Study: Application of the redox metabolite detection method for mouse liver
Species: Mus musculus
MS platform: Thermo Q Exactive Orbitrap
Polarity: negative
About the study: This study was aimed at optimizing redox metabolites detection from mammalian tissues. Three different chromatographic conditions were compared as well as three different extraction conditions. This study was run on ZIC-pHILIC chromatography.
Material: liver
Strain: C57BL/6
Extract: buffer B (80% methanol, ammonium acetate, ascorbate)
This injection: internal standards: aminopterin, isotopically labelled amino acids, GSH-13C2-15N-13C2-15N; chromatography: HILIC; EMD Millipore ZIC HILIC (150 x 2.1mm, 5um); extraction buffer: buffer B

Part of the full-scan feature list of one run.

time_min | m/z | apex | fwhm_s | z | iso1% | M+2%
3.24 | 283.057 | 4.8e4 | 11 | - | - | -
3.24 | 208.046 | 4.4e4 | 18 | - | - | -
3.24 | 396.086 | 2.6e4 | 15 | - | - | -
3.24 | 381.231 | 2.6e4 | 36 | - | - | -
3.24 | 317.052 | 2.2e4 | 12 | - | - | -
3.24 | 197.155 | 1.9e4 | 14 | - | - | -
3.24 | 163.077 | 1.9e4 | 27 | - | - | -
3.26 | 299.041 | 2.3e4 | 17 | - | - | -
3.26 | 201.125 | 4.2e4 | 17 | - | - | -
3.26 | 155.071 | 3.8e4 | 108 | - | - | -
3.26 | 188.002 | 3.6e4 | 12 | - | - | -
3.26 | 132.868 | 3.3e4 | 41 | - | - | -
3.26 | 261.025 | 2.5e4 | 13 | - | - | -
3.26 | 127.004 | 2.1e4 | 14 | - | - | -
3.26 | 305.249 | 2.0e4 | 5 | - | - | -
3.26 | 321.174 | 1.8e4 | 5 | - | - | -
3.28 | 303.233 | 2.2e4 | 3 | - | - | -
3.29 | 119.035 | 3.5e4 | 15 | - | - | -
3.29 | 91.040 | 3.4e4 | 96 | - | - | -
3.29 | 159.030 | 2.2e4 | 15 | - | - | -
3.29 | 248.973 | 2.1e4 | 9 | - | - | -
3.29 | 236.174 | 2.0e4 | 15 | - | - | -
3.29 | 405.197 | 2.0e4 | 12 | - | - | -
3.29 | 394.966 | 1.9e4 | 6 | - | - | -
3.31 | 99.009 | 1.1e5 | 48 | - | - | -
3.31 | 176.039 | 4.2e4 | 11 | - | - | -
3.31 | 99.045 | 4.2e4 | 29 | - | - | -
3.31 | 231.135 | 3.4e4 | 14 | - | - | -
3.31 | 83.014 | 2.3e4 | 30 | - | - | -
3.31 | 186.017 | 2.1e4 | 15 | - | - | -
3.33 | 404.193 | 6.3e4 | 18 | - | - | -
3.34 | 248.079 | 9.9e4 | 15 | 1 | 11 | -
3.34 | 191.020 | 5.7e4 | 17 | - | - | -
3.34 | 213.514 | 4.4e4 | 15 | - | - | -
3.34 | 74.025 | 2.8e4 | 15 | - | - | -
3.34 | 233.191 | 2.3e4 | 5 | - | - | -
3.34 | 183.968 | 2.3e4 | 6 | - | - | -
3.34 | 97.030 | 2.0e4 | 26 | - | - | -
3.36 | 114.936 | 9.6e4 | 23 | - | - | -
3.36 | 232.925 | 5.4e4 | 5 | - | - | -
3.36 | 313.057 | 5.3e4 | 12 | - | - | -
3.36 | 124.991 | 5.2e4 | 14 | - | - | -
3.36 | 125.900 | 2.8e4 | 15 | - | - | -
3.36 | 112.040 | 2.8e4 | 48 | - | - | -
3.36 | 202.036 | 2.6e4 | 15 | - | - | -
3.36 | 138.056 | 2.6e4 | 29 | - | - | -
3.36 | 93.019 | 2.4e4 | 14 | - | - | -
3.36 | 211.134 | 2.4e4 | 9 | - | - | -
3.36 | 126.020 | 2.4e4 | 30 | - | - | -
3.36 | 173.958 | 1.9e4 | 12 | - | - | -
3.39 | 151.051 | 5.2e4 | 15 | - | - | -
3.39 | 373.042 | 4.2e4 | 14 | - | - | -
3.39 | 139.077 | 3.4e4 | 23 | - | - | -
3.39 | 144.976 | 2.4e4 | 48 | - | - | -
3.39 | 221.118 | 2.4e4 | 7 | - | - | -
3.39 | 77.970 | 2.1e4 | 15 | - | - | -
3.39 | 179.994 | 2.0e4 | 8 | - | - | -
3.39 | 425.103 | 1.9e4 | 17 | - | - | -
3.39 | 167.108 | 1.9e4 | 12 | - | - | -
3.41 | 203.020 | 1.2e5 | 18 | - | - | -
3.41 | 212.020 | 1.2e5 | 17 | - | - | -
3.41 | 105.936 | 7.6e4 | 327 | - | - | -
3.41 | 135.051 | 3.1e4 | 18 | - | - | -
3.41 | 180.034 | 2.7e4 | 14 | - | - | -
3.41 | 271.046 | 2.4e4 | 15 | - | - | -
3.41 | 231.077 | 1.9e4 | 6 | - | - | -
3.44 | 140.035 | 3.3e4 | 20 | - | - | -
3.44 | 93.019 | 2.5e4 | 6 | - | - | -
3.44 | 168.030 | 2.3e4 | 18 | - | - | -
3.44 | 155.994 | 2.1e4 | 9 | - | - | -
3.44 | 112.004 | 2.0e4 | 17 | - | - | -
3.46 | 113.036 | 3.9e4 | 17 | - | - | -
3.46 | 193.035 | 3.3e4 | 21 | - | - | -
3.46 | 316.068 | 3.0e4 | 10 | - | - | -
3.46 | 321.211 | 2.7e4 | 39 | - | - | -
3.46 | 159.103 | 2.3e4 | 91 | - | - | -
3.46 | 162.093 | 1.9e4 | 8 | - | - | -
3.49 | 142.051 | 5.7e4 | 20 | - | - | -
3.49 | 139.040 | 1.9e4 | 8 | - | - | -
3.51 | 125.900 | 3.4e4 | 12 | - | - | -
3.51 | 199.997 | 2.7e4 | 15 | - | - | -
3.51 | 169.000 | 2.2e4 | 12 | - | - | -
3.54 | 162.960 | 5.3e4 | 15 | - | - | -
3.54 | 367.359 | 4.1e4 | 50 | 1 | 35 | -
3.54 | 222.915 | 2.7e4 | 21 | - | - | -
3.54 | 213.143 | 2.5e4 | 35 | - | - | -
3.54 | 100.040 | 2.4e4 | 8 | - | - | -
3.54 | 251.104 | 1.9e4 | 27 | - | - | -
3.56 | 71.014 | 7.2e4 | 17 | - | - | -
3.56 | 335.135 | 4.3e4 | 19 | - | - | -
3.56 | 149.061 | 2.4e4 | 36 | - | - | -
3.56 | 411.124 | 2.0e4 | 12 | - | - | -
3.56 | 123.009 | 2.0e4 | 12 | - | - | -
3.56 | 185.026 | 1.9e4 | 8 | - | - | -
3.59 | 184.999 | 1.5e5 | 17 | - | - | -
3.59 | 184.997 | 5.0e4 | 15 | - | - | -
3.59 | 229.058 | 4.7e4 | 9 | - | - | -
3.59 | 763.517 | 3.0e4 | 9 | - | - | -
3.59 | 182.046 | 2.8e4 | 17 | - | - | -
3.59 | 153.992 | 2.4e4 | 48 | - | - | -
3.59 | 94.984 | 2.0e4 | 6 | - | - | -
3.59 | 466.988 | 2.0e4 | 5 | - | - | -
3.59 | 236.174 | 2.0e4 | 5 | - | - | -
3.61 | 133.014 | 3.5e4 | 27 | - | - | -
3.61 | 125.900 | 2.3e4 | 9 | - | - | -
3.61 | 138.941 | 2.3e4 | 11 | - | - | -
3.61 | 130.087 | 2.0e4 | 8 | - | - | -
3.64 | 185.016 | 1.5e5 | 18 | - | - | -
3.64 | 114.936 | 9.0e4 | 6 | - | - | -
3.64 | 154.015 | 4.4e4 | 21 | - | - | -
3.64 | 246.984 | 3.9e4 | 9 | - | - | -
3.64 | 184.993 | 3.8e4 | 6 | - | - | -
3.64 | 133.992 | 3.1e4 | 17 | - | - | -
3.64 | 141.019 | 2.6e4 | 8 | - | - | -
3.64 | 371.026 | 2.5e4 | 11 | - | - | -
3.64 | 221.155 | 2.0e4 | 9 | - | - | -
3.64 | 136.974 | 2.0e4 | 12 | - | - | -
3.64 | 249.171 | 1.9e4 | 21 | - | - | -
3.66 | 393.008 | 1.3e5 | 12 | - | - | -
3.66 | 153.067 | 5.5e4 | 15 | - | - | -
3.66 | 123.056 | 5.3e4 | 26 | - | - | -
3.66 | 312.956 | 2.3e4 | 17 | - | - | -
3.66 | 166.015 | 1.9e4 | 17 | - | - | -
3.66 | 121.066 | 1.8e4 | 6 | - | - | -
3.69 | 254.698 | 5.7e4 | 19 | - | - | -
3.69 | 269.987 | 4.9e4 | 17 | - | - | -
3.69 | 96.993 | 4.5e4 | 17 | - | - | -
3.69 | 145.014 | 3.9e4 | 63 | - | - | -
3.69 | 165.997 | 3.3e4 | 18 | - | - | -
3.69 | 178.996 | 3.2e4 | 15 | - | - | -
3.69 | 191.108 | 2.8e4 | 20 | - | - | -
3.69 | 394.011 | 2.5e4 | 11 | - | - | -
3.69 | 339.327 | 2.1e4 | 17 | - | - | -
3.71 | 114.936 | 7.6e4 | 8 | - | - | -
3.71 | 185.021 | 6.1e4 | 8 | - | - | -
3.71 | 284.934 | 4.0e4 | 16 | - | - | -
3.71 | 220.936 | 3.9e4 | 8 | - | - | -
3.71 | 173.082 | 3.8e4 | 29 | - | - | -
3.71 | 125.996 | 3.7e4 | 15 | - | - | -
3.71 | 213.143 | 2.7e4 | 66 | - | - | -
3.71 | 738.511 | 2.7e4 | 23 | - | - | -
3.74 | 75.009 | 9.7e4 | 8 | - | - | -
3.74 | 127.004 | 7.4e4 | 11 | - | - | -
3.74 | 255.089 | 5.6e4 | 18 | - | - | -
3.74 | 188.017 | 3.2e4 | 9 | - | - | -
3.74 | 164.981 | 2.0e4 | 24 | - | - | -
3.74 | 141.019 | 2.0e4 | 14 | - | - | -
3.74 | 277.217 | 1.9e4 | 5 | - | - | -
3.76 | 394.965 | 4.8e4 | 21 | - | - | -
3.76 | 305.212 | 4.3e4 | 116 | - | - | -
3.76 | 125.900 | 3.3e4 | 6 | - | - | -
3.76 | 204.067 | 2.6e4 | 17 | - | - | -
3.79 | 96.977 | 1.1e5 | 11 | - | - | -
3.79 | 342.567 | 4.4e4 | 18 | - | - | -
3.79 | 109.041 | 3.3e4 | 75 | - | - | -
3.79 | 93.018 | 2.3e4 | 11 | - | - | -
3.79 | 92.025 | 2.2e4 | 14 | - | - | -
3.79 | 298.047 | 2.0e4 | 6 | - | - | -
3.79 | 236.979 | 2.0e4 | 8 | - | - | -
3.81 | 257.981 | 2.4e4 | 20 | - | - | -
3.81 | 212.002 | 9.5e4 | 15 | - | - | -
3.81 | 127.004 | 9.2e4 | 9 | - | - | -
3.81 | 363.573 | 6.1e4 | 29 | 2 | 41 | -
3.81 | 144.030 | 5.9e4 | 17 | - | - | -
3.81 | 728.156 | 3.9e4 | 24 | - | - | -
3.81 | 151.077 | 3.0e4 | 241 | - | - | -
3.81 | 490.411 | 2.9e4 | 34 | - | - | -
3.81 | 132.929 | 2.7e4 | 143 | - | - | -
3.81 | 83.014 | 2.5e4 | 21 | - | - | -
3.81 | 465.305 | 2.4e4 | 24 | - | - | -
3.81 | 421.227 | 2.0e4 | 5 | - | - | -
3.81 | 123.020 | 2.0e4 | 11 | - | - | -
3.81 | 764.527 | 1.9e4 | 21 | - | - | -
3.84 | 220.046 | 5.4e4 | 17 | - | - | -
3.84 | 191.108 | 2.9e4 | 12 | - | - | -
3.84 | 111.056 | 2.5e4 | 17 | - | - | -
3.84 | 98.001 | 2.3e4 | 11 | - | - | -
3.84 | 112.004 | 2.0e4 | 15 | - | - | -
3.84 | 197.155 | 2.0e4 | 35 | - | - | -
3.84 | 84.991 | 1.9e4 | 8 | - | - | -
3.86 | 273.025 | 2.5e4 | 15 | - | - | -
3.87 | 117.929 | 2.7e4 | 62 | - | - | -
3.87 | 225.150 | 2.0e4 | 7 | - | - | -
3.87 | 445.603 | 2.0e4 | 6 | - | - | -
3.87 | 162.093 | 2.0e4 | 29 | - | - | -
3.89 | 187.109 | 4.2e4 | 29 | - | - | -
3.89 | 182.989 | 2.5e4 | 53 | - | - | -
3.89 | 167.058 | 2.0e4 | 15 | - | - | -
3.92 | 125.900 | 3.0e4 | 11 | - | - | -
3.92 | 93.001 | 2.8e4 | 32 | - | - | -
3.92 | 331.031 | 2.3e4 | 11 | - | - | -
3.92 | 125.036 | 2.0e4 | 15 | - | - | -
3.94 | 160.025 | 3.9e4 | 17 | - | - | -
3.94 | 125.024 | 2.5e4 | 20 | - | - | -
3.94 | 138.941 | 2.2e4 | 11 | - | - | -
3.94 | 344.036 | 2.0e4 | 5 | - | - | -
3.97 | 114.936 | 1.0e5 | 9 | - | - | -
3.97 | 100.040 | 4.2e4 | 32 | - | - | -
3.97 | 142.998 | 2.5e4 | 8 | - | - | -
3.97 | 140.035 | 2.2e4 | 12 | - | - | -
3.97 | 219.015 | 2.1e4 | 14 | - | - | -
3.99 | 156.030 | 1.4e5 | 21 | - | - | -
3.99 | 200.020 | 4.1e4 | 23 | - | - | -
3.99 | 104.007 | 3.4e4 | 12 | - | - | -
3.99 | 422.094 | 2.7e4 | 9 | - | - | -
3.99 | 236.096 | 2.7e4 | 24 | - | - | -
3.99 | 221.118 | 2.6e4 | 7 | - | - | -
3.99 | 125.900 | 2.6e4 | 8 | - | - | -
4.02 | 188.093 | 9.2e4 | 24 | - | - | -
4.02 | 132.868 | 3.8e4 | 74 | - | - | -
4.02 | 104.043 | 3.1e4 | 12 | - | - | -
4.02 | 96.970 | 2.6e4 | 30 | - | - | -
4.02 | 251.096 | 2.2e4 | 11 | - | - | -
4.02 | 327.190 | 2.1e4 | 12 | - | - | -
4.02 | 194.940 | 2.1e4 | 8 | - | - | -
4.02 | 848.605 | 2.0e4 | 18 | - | - | -
4.02 | 93.018 | 2.0e4 | 24 | - | - | -
4.02 | 257.925 | 2.0e4 | 9 | - | - | -
4.04 | 76.012 | 4.5e4 | 17 | - | - | -
4.04 | 130.999 | 4.4e4 | 18 | - | - | -
4.04 | 83.014 | 2.0e4 | 14 | - | - | -
4.04 | 112.999 | 1.9e4 | 12 | - | - | -
4.07 | 244.906 | 4.3e4 | 18 | - | - | -
4.07 | 144.975 | 2.7e4 | 32 | - | - | -
4.07 | 179.056 | 2.5e4 | 23 | - | - | -
4.07 | 92.025 | 2.1e4 | 11 | - | - | -
4.07 | 159.030 | 2.0e4 | 11 | - | - | -
4.07 | 93.018 | 1.9e4 | 21 | - | - | -
4.09 | 159.066 | 4.1e4 | 30 | - | - | -
4.09 | 360.889 | 2.8e4 | 36 | - | - | -
4.09 | 112.040 | 2.6e4 | 9 | - | - | -
4.09 | 94.984 | 2.2e4 | 8 | - | - | -
4.09 | 297.280 | 1.9e4 | 14 | - | - | -
4.09 | 167.058 | 1.8e4 | 9 | - | - | -
4.12 | 194.906 | 1.1e5 | 53 | - | - | -
4.12 | 160.062 | 5.7e4 | 20 | - | - | -
4.12 | 149.995 | 3.7e4 | 169 | - | - | -
4.12 | 142.999 | 3.3e4 | 12 | - | - | -
4.12 | 125.900 | 2.6e4 | 6 | - | - | -
4.12 | 88.988 | 2.4e4 | 23 | - | - | -
4.12 | 170.997 | 2.3e4 | 18 | - | - | -
4.12 | 208.029 | 2.2e4 | 21 | - | - | -
4.12 | 313.175 | 2.0e4 | 3 | - | - | -
4.12 | 163.077 | 2.0e4 | 21 | - | - | -
4.12 | 174.077 | 1.9e4 | 9 | - | - | -
4.14 | 258.146 | 2.8e4 | 15 | - | - | -
4.14 | 170.082 | 2.2e4 | 12 | - | - | -
4.14 | 162.958 | 2.1e4 | 6 | - | - | -
4.14 | 298.047 | 2.0e4 | 3 | - | - | -
4.17 | 217.119 | 4.4e4 | 39 | - | - | -
4.17 | 132.013 | 3.7e4 | 15 | - | - | -
4.17 | 249.063 | 3.4e4 | 20 | - | - | -
4.17 | 157.051 | 2.8e4 | 44 | - | - | -
4.17 | 125.061 | 2.6e4 | 21 | - | - | -
4.17 | 135.051 | 2.5e4 | 20 | - | - | -
4.17 | 227.129 | 2.5e4 | 23 | - | - | -
4.17 | 213.150 | 2.3e4 | 21 | - | - | -
4.17 | 125.024 | 2.3e4 | 11 | - | - | -
4.17 | 243.099 | 2.3e4 | 9 | - | - | -
4.17 | 144.067 | 2.0e4 | 6 | - | - | -
4.19 | 72.993 | 1.3e5 | 17 | - | - | -
4.19 | 96.977 | 1.2e5 | 33 | - | - | -
4.19 | 114.936 | 8.8e4 | 6 | - | - | -
4.19 | 133.014 | 6.9e4 | 23 | - | - | -
4.19 | 215.104 | 6.5e4 | 24 | - | - | -
4.19 | 158.046 | 3.7e4 | 20 | - | - | -
4.19 | 288.072 | 2.8e4 | 15 | - | - | -
4.19 | 149.061 | 2.5e4 | 41 | - | - | -
4.19 | 767.548 | 2.4e4 | 12 | - | - | -
4.19 | 84.991 | 2.0e4 | 8 | - | - | -
4.19 | 126.092 | 2.0e4 | 14 | - | - | -
4.22 | 126.020 | 5.0e4 | 23 | - | - | -
4.22 | 221.067 | 1.9e4 | 8 | - | - | -
4.24 | 267.144 | 3.0e4 | 33 | - | - | -
4.24 | 145.087 | 2.7e4 | 38 | - | - | -
4.24 | 165.997 | 2.3e4 | 69 | - | - | -
4.24 | 173.958 | 2.2e4 | 20 | - | - | -
4.24 | 187.061 | 2.2e4 | 84 | - | - | -
4.24 | 197.958 | 1.9e4 | 38 | - | - | -
4.24 | 223.077 | 1.9e4 | 6 | - | - | -
4.24 | 90.028 | 1.8e4 | 17 | - | - | -
4.27 | 514.285 | 2.0e4 | 5 | - | - | -
4.29 | 221.030 | 5.2e4 | 23 | - | - | -
4.29 | 219.107 | 4.1e4 | 20 | - | - | -
4.29 | 125.900 | 2.7e4 | 12 | - | - | -
4.29 | 134.865 | 2.5e4 | 30 | - | - | -
4.29 | 221.182 | 2.5e4 | 14 | - | - | -
4.32 | 110.976 | 5.0e4 | 20 | - | - | -
4.32 | 136.974 | 2.7e4 | 39 | - | - | -
4.32 | 167.108 | 2.4e4 | 20 | - | - | -
4.32 | 183.968 | 2.4e4 | 12 | - | - | -
4.32 | 253.145 | 2.0e4 | 14 | - | - | -
4.32 | 192.103 | 1.9e4 | 12 | - | - | -
4.34 | 105.056 | 2.3e4 | 53 | - | - | -
4.34 | 195.906 | 1.9e4 | 12 | - | - | -
4.37 | 94.984 | 2.3e4 | 6 | - | - | -
4.37 | 174.023 | 1.8e4 | 23 | - | - | -
4.39 | 190.036 | 7.1e4 | 18 | - | - | -
4.39 | 107.934 | 3.8e4 | 170 | - | - | -
4.39 | 180.034 | 3.6e4 | 66 | - | - | -
4.39 | 293.143 | 2.2e4 | 6 | - | - | -
4.39 | 139.077 | 2.0e4 | 24 | - | - | -
4.42 | 353.201 | 4.3e4 | 45 | 1 | 23 | -
4.42 | 214.036 | 3.4e4 | 24 | - | - | -
4.42 | 125.900 | 3.4e4 | 12 | - | - | -
4.42 | 218.013 | 3.3e4 | 41 | - | - | -
4.42 | 179.056 | 3.0e4 | 8 | - | - | -
4.42 | 173.082 | 2.6e4 | 47 | - | - | -
4.42 | 395.390 | 2.0e4 | 6 | - | - | -
4.44 | 320.896 | 5.0e4 | 57 | - | - | -
4.44 | 142.015 | 3.3e4 | 24 | - | - | -
4.44 | 172.025 | 3.1e4 | 38 | - | - | -
4.44 | 170.997 | 2.8e4 | 20 | - | - | -
4.47 | 250.057 | 3.0e4 | 21 | - | - | -
4.47 | 112.040 | 2.5e4 | 9 | - | - | -
4.47 | 100.040 | 2.2e4 | 15 | - | - | -
4.47 | 235.134 | 2.0e4 | 14 | - | - | -
4.49 | 767.547 | 1.9e4 | 6 | - | - | -
4.52 | 220.936 | 3.6e4 | 9 | - | - | -
4.52 | 283.256 | 3.0e4 | 57 | - | - | -
4.52 | 94.984 | 2.1e4 | 6 | - | - | -
4.54 | 381.232 | 2.5e4 | 8 | - | - | -
4.54 | 125.024 | 2.4e4 | 38 | - | - | -
4.54 | 80.012 | 2.3e4 | 9 | - | - | -
4.54 | 848.605 | 2.0e4 | 8 | - | - | -
4.57 | 162.961 | 7.2e4 | 62 | - | - | -
4.57 | 116.960 | 6.1e4 | 345 | - | - | -
4.57 | 185.082 | 4.2e4 | 109 | - | - | -
4.57 | 93.019 | 2.8e4 | 8 | - | - | -
4.57 | 221.182 | 2.8e4 | 6 | - | - | -
4.57 | 280.903 | 2.6e4 | 17 | - | - | -
4.57 | 222.915 | 2.3e4 | 5 | - | - | -
4.57 | 295.207 | 1.9e4 | 8 | - | - | -
4.59 | 173.009 | 1.0e5 | 23 | - | - | -
4.59 | 298.914 | 6.7e4 | 11 | - | - | -
4.59 | 127.040 | 3.7e4 | 41 | - | - | -
4.59 | 163.040 | 2.8e4 | 35 | - | - | -
4.59 | 123.045 | 2.0e4 | 15 | - | - | -
4.59 | 514.284 | 1.9e4 | 3 | - | - | -
4.62 | 215.067 | 9.4e4 | 18 | - | - | -
4.62 | 188.000 | 3.6e4 | 18 | - | - | -
4.62 | 239.129 | 2.2e4 | 12 | - | - | -
4.62 | 146.054 | 1.9e4 | 17 | - | - | -
4.64 | 252.073 | 2.9e4 | 45 | - | - | -
4.64 | 168.014 | 5.4e4 | 21 | - | - | -
4.64 | 211.134 | 3.3e4 | 32 | - | - | -
4.64 | 699.482 | 2.4e4 | 4 | - | - | -
4.64 | 173.958 | 2.0e4 | 8 | - | - | -
4.67 | 414.097 | 1.2e5 | 24 | 1 | 26 | 31
4.67 | 93.001 | 2.9e4 | 36 | - | - | -
4.67 | 83.014 | 2.6e4 | 15 | - | - | -
4.67 | 179.056 | 2.5e4 | 11 | - | - | -
4.67 | 213.016 | 2.4e4 | 32 | - | - | -
4.67 | 183.139 | 2.1e4 | 9 | - | - | -
4.70 | 130.051 | 6.1e4 | 32 | - | - | -
4.70 | 112.988 | 2.8e4 | 21 | - | - | -
4.70 | 125.900 | 2.7e4 | 9 | - | - | -
4.70 | 187.109 | 2.4e4 | 26 | - | - | -
4.70 | 223.077 | 2.1e4 | 12 | - | - | -
4.70 | 181.014 | 2.1e4 | 21 | - | - | -
4.72 | 96.977 | 1.2e5 | 17 | - | - | -
4.72 | 196.029 | 6.4e4 | 17 | - | - | -
4.72 | 112.052 | 5.9e4 | 18 | - | - | -
4.72 | 211.025 | 3.6e4 | 18 | - | - | -
4.72 | 204.034 | 2.9e4 | 15 | - | - | -
4.72 | 410.088 | 2.7e4 | 12 | - | - | -
4.72 | 334.896 | 2.6e4 | 33 | - | - | -
4.72 | 125.097 | 2.4e4 | 44 | - | - | -
4.72 | 84.991 | 2.3e4 | 8 | - | - | -
4.72 | 166.041 | 2.3e4 | 26 | - | - | -
4.72 | 157.051 | 2.2e4 | 6 | - | - | -
4.72 | 138.942 | 2.1e4 | 44 | - | - | -
4.72 | 149.061 | 2.0e4 | 17 | - | - | -
4.72 | 145.087 | 1.9e4 | 18 | - | - | -
4.75 | 145.014 | 2.6e4 | 26 | - | - | -
4.75 | 96.970 | 2.5e4 | 30 | - | - | -
4.75 | 97.030 | 2.1e4 | 9 | - | - | -
4.75 | 139.015 | 1.8e4 | 18 | - | - | -
4.77 | 239.067 | 2.6e4 | 14 | - | - | -
4.77 | 178.018 | 4.3e4 | 21 | - | - | -
4.77 | 276.932 | 3.3e4 | 6 | - | - | -
4.77 | 140.035 | 2.6e4 | 32 | - | - | -
4.77 | 223.134 | 2.4e4 | 13 | - | - | -
4.77 | 446.106 | 1.9e4 | 13 | - | - | -
4.77 | 235.134 | 1.9e4 | 9 | - | - | -
4.80 | 202.036 | 9.6e4 | 24 | - | - | -
4.80 | 213.041 | 4.4e4 | 20 | - | - | -
4.80 | 77.970 | 1.9e4 | 41 | - | - | -
4.82 | 115.004 | 1.2e5 | 29 | - | - | -
4.82 | 136.974 | 3.2e4 | 41 | - | - | -
4.82 | 170.997 | 3.1e4 | 29 | - | - | -
4.82 | 431.587 | 2.9e4 | 24 | - | - | -
4.82 | 198.035 | 2.4e4 | 15 | - | - | -
4.82 | 100.040 | 2.4e4 | 45 | - | - | -
4.82 | 133.066 | 2.4e4 | 47 | - | - | -
4.82 | 227.129 | 2.2e4 | 8 | - | - | -
4.82 | 168.050 | 2.1e4 | 12 | - | - | -
4.85 | 408.142 | 1.1e5 | 15 | 1 | 20 | -
4.85 | 281.036 | 5.8e4 | 21 | 1 | 15 | -
4.85 | 147.045 | 5.4e4 | 21 | - | - | -
